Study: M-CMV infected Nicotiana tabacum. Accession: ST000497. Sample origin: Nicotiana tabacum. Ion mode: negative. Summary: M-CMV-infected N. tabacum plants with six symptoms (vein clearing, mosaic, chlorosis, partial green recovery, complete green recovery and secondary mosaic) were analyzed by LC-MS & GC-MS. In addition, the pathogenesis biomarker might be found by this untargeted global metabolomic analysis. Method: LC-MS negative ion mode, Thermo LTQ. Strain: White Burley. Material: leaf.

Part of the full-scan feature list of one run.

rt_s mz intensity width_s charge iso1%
353 787.6 3.1e3 4 - -
353 513.2 3.0e3 3 - -
353 523.6 2.2e3 16 - -
353 933.1 1.3e3 3 - -
353 580.7 1.1e3 3 - -
353 209.2 1.1e3 3 - -
353 827.8 4.9e3 3 - -
353 890.3 3.0e3 9 - -
353 941.9 2.9e3 3 - -
353 678.2 2.3e3 3 - -
353 598.4 2.0e3 7 - -
353 128.2 1.8e3 7 - -
353 614.6 1.4e3 5 - -
353 680.6 3.2e3 8 - -
353 370.8 2.6e3 3 - -
353 930.1 2.4e3 5 - -
353 679.5 1.9e3 7 - -
353 707.7 1.9e3 4 - -
353 428.5 1.6e3 2 - -
353 107.8 1.3e3 3 - -
353 233.3 9.7e2 3 - -
354 341.5 2.6e3 6 - -
354 684.7 2.3e3 11 - -
354 479.4 1.5e3 6 - -
354 824.8 1.1e3 3 - -
354 354.2 3.1e3 8 - -
354 513.5 2.4e3 3 - -
354 425.5 2.4e3 4 - -
354 850.5 2.3e3 17 - -
354 535.5 1.8e3 8 - -
354 522.7 1.6e3 4 - -
354 631.9 1.6e3 7 - -
354 429.4 1.1e3 5 - -
355 716.9 5.3e3 4 - -
355 816.6 3.2e3 3 - -
355 690.8 3.1e3 4 - -
355 803.7 3.0e3 14 - -
355 697.5 3.0e3 3 - -
355 866.3 2.5e3 7 - -
355 409.3 2.5e3 5 - -
